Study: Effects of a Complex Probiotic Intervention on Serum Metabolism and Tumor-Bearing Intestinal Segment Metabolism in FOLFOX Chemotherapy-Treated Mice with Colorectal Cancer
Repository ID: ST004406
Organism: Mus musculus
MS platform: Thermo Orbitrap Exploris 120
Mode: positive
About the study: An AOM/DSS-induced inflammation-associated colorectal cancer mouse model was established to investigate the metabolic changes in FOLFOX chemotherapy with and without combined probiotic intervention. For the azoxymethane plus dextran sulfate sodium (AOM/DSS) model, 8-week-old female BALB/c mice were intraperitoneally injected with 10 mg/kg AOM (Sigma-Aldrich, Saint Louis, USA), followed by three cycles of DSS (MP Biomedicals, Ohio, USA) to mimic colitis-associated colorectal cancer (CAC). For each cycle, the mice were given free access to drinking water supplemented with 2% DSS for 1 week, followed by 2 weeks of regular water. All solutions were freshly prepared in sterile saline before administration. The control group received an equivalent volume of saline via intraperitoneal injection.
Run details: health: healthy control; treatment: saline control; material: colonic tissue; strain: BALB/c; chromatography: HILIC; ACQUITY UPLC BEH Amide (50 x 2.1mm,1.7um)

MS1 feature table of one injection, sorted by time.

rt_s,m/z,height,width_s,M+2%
128,139.915,2.5e5,24,-
129,291.097,9.6e5,5,-
129,346.259,4.6e5,3,-
129,340.137,4.4e5,4,-
129,554.418,4.1e5,3,-
129,88.076,3.1e5,18,-
129,528.366,3.0e5,3,-
129,158.154,2.6e5,22,-
129,191.081,2.3e5,16,-
129,200.128,8.2e5,13,-
129,152.070,7.1e5,5,-
129,302.171,4.2e5,3,-
129,345.144,3.4e5,3,-
129,316.212,3.1e5,3,-
129,81.045,2.2e5,28,-
130,233.149,3.1e6,4,-
130,526.387,2.2e6,3,-
130,330.227,1.0e6,3,-
130,538.387,9.2e5,3,-
130,237.123,4.7e5,5,-
130,272.186,4.2e5,5,-
130,436.282,3.3e5,6,-
131,253.118,2.4e6,4,-
131,329.182,6.6e5,11,-
131,357.152,5.6e5,4,-
131,120.081,4.3e5,6,-
131,534.156,3.3e5,4,-
131,196.144,3.0e5,12,-
131,101.107,2.8e5,20,-
131,315.166,2.3e5,10,-
131,512.174,2.3e6,5,5
131,584.429,9.0e5,3,-
131,509.160,7.0e5,3,-
131,277.155,5.1e5,4,-
131,546.353,4.7e5,3,-
131,202.097,4.7e5,3,-
131,486.319,4.7e5,3,-
131,150.077,4.5e5,4,-
131,367.026,3.6e5,4,-
131,318.202,3.4e5,5,-
131,351.052,3.2e5,5,-
131,543.350,3.0e5,3,-
131,400.269,2.7e5,3,-
132,582.413,1.9e6,3,-
132,512.371,1.9e6,3,-
132,144.065,6.3e5,5,-
132,522.356,3.9e5,3,-
132,185.071,2.9e5,3,-
132,283.075,2.7e5,3,-
132,402.285,2.7e5,3,-
133,298.097,2.0e6,28,-
133,510.356,1.7e6,3,-
133,190.144,9.8e5,3,-
133,122.081,8.7e5,31,-
133,144.138,8.0e5,20,-
133,141.113,7.1e5,18,-
133,155.118,3.0e5,29,-
133,113.107,2.7e5,20,-
133,125.071,2.3e5,28,-
133,180.102,2.3e5,10,-
134,556.398,2.7e6,3,-
134,88.087,2.4e6,3,-
134,328.212,1.1e6,3,-
134,520.338,6.6e5,3,-
134,176.139,5.7e5,17,-
134,149.071,3.9e5,26,-
134,295.097,3.6e5,27,-
134,496.341,1.4e6,3,-
134,258.170,1.3e6,4,-
134,482.325,1.1e6,3,-
134,346.259,9.4e5,3,-
134,484.340,8.1e5,4,-
134,221.095,6.6e5,5,-
134,248.103,3.9e5,3,-
134,332.182,3.2e5,7,-
134,197.128,2.6e5,16,-
134,173.140,2.3e5,12,-
135,102.091,1.8e6,23,-
135,102.066,1.7e6,10,-
135,99.055,6.6e5,26,-
135,107.967,4.6e5,24,-
135,122.071,4.1e5,20,-
135,428.301,2.3e5,3,-
136,129.102,9.8e5,4,-
136,396.177,5.4e5,5,-
136,470.325,3.9e5,3,-
136,415.303,3.3e5,4,-
136,130.097,1.5e6,3,-
136,456.309,1.0e6,3,-
136,263.139,9.5e5,7,-
136,140.118,8.7e5,24,-
136,114.102,2.5e5,3,-
137,318.228,1.4e6,3,-
137,514.351,3.4e5,3,-
138,258.108,4.0e6,4,-
138,177.102,2.9e6,3,-
138,251.106,1.6e6,5,-
138,84.081,1.1e6,26,-
138,112.087,1.1e6,3,-
138,70.065,1.1e6,3,-
138,126.066,9.1e5,4,-
138,204.087,9.0e5,8,-
138,112.062,5.5e5,26,-
138,328.223,5.5e5,6,-
138,170.129,4.0e5,4,-
138,222.097,3.8e5,10,-
138,186.076,2.4e5,8,-
138,260.053,1.3e6,6,7
138,572.298,9.7e5,4,-
138,182.027,8.3e5,3,-
138,458.297,6.4e5,3,-
138,574.314,6.3e5,3,-
138,510.320,4.7e5,3,-
139,332.243,1.9e6,3,-
139,176.082,1.1e6,5,-
139,159.055,9.8e5,7,-
139,592.266,7.9e5,3,-
139,508.304,5.7e5,3,-
139,608.238,4.8e5,3,-
139,334.179,2.7e5,3,-
139,304.088,2.5e5,6,-
139,196.097,2.5e5,4,-
139,176.029,2.3e5,5,-
140,233.149,3.2e6,4,-
140,253.118,1.4e6,4,-
140,546.282,1.1e6,3,-
140,162.112,8.3e5,3,-
140,104.992,3.5e5,16,-
140,399.260,2.8e5,4,-
140,211.039,2.6e5,4,-
140,524.298,2.6e6,3,-
140,229.155,2.4e6,7,-
140,482.288,1.9e6,3,-
140,259.069,1.7e6,6,-
140,188.176,1.3e6,19,-
140,128.082,8.3e5,19,-
140,662.330,5.6e5,3,-
140,203.085,5.5e5,3,-
140,103.061,3.3e5,21,-
140,385.274,3.3e5,3,-
140,178.071,3.2e5,29,-
140,645.303,3.1e5,3,-
140,215.103,2.9e5,4,-
140,216.077,2.7e5,5,-
140,562.254,2.6e5,3,-
140,504.270,2.5e5,3,-
140,313.108,2.5e5,25,-
141,184.073,3.4e6,6,-
141,217.166,1.8e6,4,-
141,238.093,1.5e6,4,-
141,224.113,1.1e6,4,-
141,326.146,8.6e5,3,-
141,401.287,8.1e5,3,-
141,260.076,6.7e5,3,-
141,638.330,5.7e5,3,-
141,146.117,5.2e5,7,-
141,276.049,5.2e5,5,-
141,621.304,5.2e5,3,-
141,361.274,4.1e5,3,-
141,583.325,3.8e5,3,-
141,402.285,3.8e5,3,-
141,643.286,3.3e5,3,-
141,522.283,3.3e5,3,-
141,206.102,3.2e5,4,-
141,374.254,3.2e5,4,-
141,387.297,3.1e5,3,-
141,199.144,3.1e5,12,-
141,263.175,2.9e5,11,-
141,161.103,2.7e5,15,-
141,100.076,2.6e5,26,-
141,364.186,2.3e5,5,-
141,400.269,2.3e5,2,-
142,318.227,2.9e6,3,-
142,330.227,7.2e5,3,-
142,268.152,4.8e5,5,-
142,255.996,4.3e5,24,-
142,151.087,3.9e5,12,-
142,187.096,3.7e5,4,-
142,262.119,3.1e5,3,-
142,85.028,2.6e5,4,-
142,161.071,8.4e5,13,-
142,160.097,7.7e5,4,-
142,271.970,5.6e5,24,-
142,557.309,3.4e5,3,-
142,261.144,3.3e5,3,-
142,227.139,3.1e5,5,-
143,266.139,1.4e6,3,-
143,175.086,3.0e5,6,-
143,353.122,2.9e5,7,-
143,263.123,2.4e5,4,-
143,192.113,2.3e5,5,-
144,130.097,3.6e6,8,-
144,548.297,2.1e6,3,-
144,564.270,1.1e6,3,-
144,97.076,6.4e5,30,-
144,170.129,3.1e5,11,-
144,586.253,2.8e5,3,-
144,302.219,4.9e5,6,-
144,274.165,4.6e5,3,-
144,460.426,3.8e5,3,-
144,316.212,3.8e5,3,-
145,223.094,9.5e5,8,-
145,94.065,6.1e5,4,-
145,220.100,5.7e5,4,-
145,168.025,5.2e5,15,-
145,225.207,2.3e5,32,-
145,246.134,2.3e5,23,-
146,158.165,3.4e6,32,-
146,512.335,1.4e6,3,-
146,120.102,8.8e5,19,-
146,256.140,5.6e5,7,-
146,217.097,3.4e5,3,-
146,243.060,3.4e6,3,-
146,170.081,3.4e6,4,-
146,583.324,3.3e6,3,-
146,601.335,2.3e6,3,-
146,432.395,1.7e6,3,-
146,623.317,1.4e6,3,-
146,510.319,1.1e6,3,-
146,639.291,7.9e5,3,-
146,118.122,7.5e5,4,-
146,85.076,7.5e5,11,-
146,498.283,5.5e5,3,-
146,90.055,4.3e5,34,-
146,205.104,4.0e5,3,-
146,225.085,3.7e5,4,-
146,128.095,3.3e5,10,-
146,241.058,2.3e5,3,-
146,300.181,2.3e5,3,-
147,302.196,3.2e6,3,-
147,72.081,2.4e6,17,-
147,90.091,1.3e6,5,-
147,89.107,1.2e6,18,-
147,146.165,1.1e6,17,-
147,256.097,9.5e5,3,-
147,175.001,7.8e5,10,-
147,434.411,7.3e5,3,-
147,245.059,6.8e5,5,-
147,167.083,5.3e5,2,-
147,159.028,5.0e5,10,-
147,134.032,5.0e5,13,-
147,314.181,4.9e5,3,-
147,111.016,4.0e5,9,-
147,185.128,4.0e5,20,-
147,270.059,3.8e5,3,-
147,286.035,3.3e5,3,-
147,156.149,3.2e5,15,-
147,315.166,2.5e5,9,-
148,244.154,3.4e6,4,-
148,103.054,1.7e6,3,-
148,484.303,1.6e6,3,-
148,149.060,1.2e6,3,-
148,345.213,1.0e6,3,-
148,248.077,9.9e5,5,-
148,369.112,8.9e5,3,-
148,752.433,8.9e5,2,-
148,210.050,6.9e5,3,-
148,302.064,5.8e5,6,-
148,264.054,5.6e5,3,-
148,373.281,5.1e5,3,-
148,283.129,4.7e5,3,-
148,150.006,4.6e5,5,-
148,226.024,4.3e5,3,-
148,398.230,4.2e5,4,-
148,190.086,3.9e5,3,-
148,394.161,3.8e5,3,-
148,282.027,3.7e5,3,-
148,289.103,3.5e5,3,-
148,370.138,3.2e5,3,-
148,318.227,3.2e5,3,-
148,286.089,2.9e5,7,-
148,301.151,2.5e5,3,-
148,297.154,2.4e5,3,-
148,386.203,2.2e5,3,-
148,312.117,2.2e5,7,-
148,587.355,3.8e6,3,-
148,750.419,2.4e6,3,-
148,410.410,2.2e6,3,-
148,567.191,2.1e6,3,-
148,371.124,1.1e6,3,-
148,589.172,1.1e6,3,-
148,605.146,9.1e5,3,-
148,410.189,8.0e5,3,-
148,131.049,7.7e5,3,-
148,395.142,5.3e5,3,-
148,332.181,5.1e5,3,-
148,372.199,5.1e5,3,-
148,159.113,4.7e5,11,-
148,377.185,4.6e5,3,-
148,204.159,3.5e5,3,-
148,508.376,3.3e5,6,-
148,225.123,3.3e5,7,-
148,118.065,2.7e5,5,-
148,227.102,2.5e5,13,-
148,207.076,2.5e5,11,-
148,366.089,2.3e5,3,-
149,99.092,2.5e6,13,-
149,607.322,1.8e6,3,-
149,192.102,1.0e6,3,-
149,623.295,9.5e5,3,-
149,153.054,7.0e5,4,-
149,358.207,7.0e5,3,-
149,258.054,6.7e5,6,-
149,555.293,5.7e5,3,-
149,153.041,5.7e5,4,-
149,116.070,5.4e5,34,-
149,342.152,4.7e5,3,-
149,573.304,4.1e5,3,-
149,358.036,3.7e5,5,-
149,206.045,3.4e5,7,-
149,206.063,2.9e5,11,-
149,326.207,2.6e5,5,-
149,383.085,2.4e5,5,-
150,408.395,8.8e5,3,-
150,215.139,8.4e5,5,-
150,314.207,7.3e5,4,-
150,228.026,5.5e5,7,-
150,299.031,4.3e5,6,-
150,114.091,4.2e5,10,-
150,147.113,3.8e5,7,-
150,359.229,2.8e5,5,-
150,581.306,3.4e6,3,-
150,332.101,1.6e6,3,-
150,597.280,1.6e6,2,-
150,384.395,1.4e6,3,-
150,133.099,1.3e6,3,-
150,342.168,1.2e6,4,-
150,337.139,1.1e6,4,-
150,724.403,1.0e6,3,-
150,316.127,1.0e6,3,-
150,313.037,7.7e5,5,-
150,244.000,5.8e5,6,-
150,326.192,4.4e5,3,-
150,335.128,4.4e5,3,-
150,85.030,4.0e5,3,-
150,345.026,3.9e5,5,-
150,462.077,3.9e5,3,-
150,312.005,3.9e5,5,-
150,136.118,3.6e5,3,-
150,252.102,3.5e5,3,-
150,236.131,3.2e5,3,-
150,703.575,3.1e5,6,-
150,160.075,3.0e5,4,-
150,87.093,2.8e5,3,-
150,450.244,2.6e5,3,-
150,360.177,2.5e5,3,-
151,175.119,3.9e6,7,-
151,74.071,2.6e6,3,-
151,223.107,2.0e6,3,-
151,209.092,1.9e6,3,-
151,198.974,1.6e6,4,-
151,320.127,1.4e6,3,-
151,146.060,1.3e6,3,-
151,264.126,1.2e6,3,-
151,170.060,1.1e6,3,-
151,159.091,1.1e6,3,-
151,233.152,1.0e6,3,-
151,255.119,9.8e5,5,-
151,256.117,9.4e5,3,-
151,214.948,8.9e5,4,-
151,214.092,7.5e5,5,-
151,345.187,7.2e5,3,-
151,349.101,6.4e5,4,-
151,173.081,6.1e5,3,-
151,402.233,6.0e5,3,-
151,352.977,5.6e5,3,-
151,192.065,5.6e5,3,-
151,248.043,5.3e5,3,-
151,182.081,5.2e5,3,-
151,308.127,5.0e5,3,-
151,275.010,4.8e5,5,-
151,376.269,4.8e5,2,-
151,144.081,4.8e5,3,-
151,304.044,4.7e5,7,-
151,85.028,4.7e5,3,-
151,315.004,4.0e5,5,-
151,460.426,4.0e5,3,-
151,365.078,3.9e5,3,-
151,395.255,3.9e5,9,-
151,254.136,3.7e5,5,-
151,176.066,3.6e5,4,-
151,134.114,3.4e5,3,-
151,236.124,3.3e5,4,-
151,271.097,3.2e5,3,-
151,173.128,3.1e5,5,-
151,230.070,3.1e5,4,-
151,156.077,2.9e5,7,-
151,171.113,2.8e5,12,-
151,387.987,2.8e5,3,-
151,266.088,2.7e5,8,-
151,192.123,2.7e5,18,-
151,258.137,2.6e5,3,-
151,297.062,2.6e5,7,-
151,368.952,2.6e5,3,-
151,350.171,2.6e5,3,-
151,231.091,2.5e5,4,-
151,329.053,2.2e5,7,-
151,398.204,2.2e5,4,-
152,207.080,2.2e6,3,-
152,290.196,1.6e6,3,-
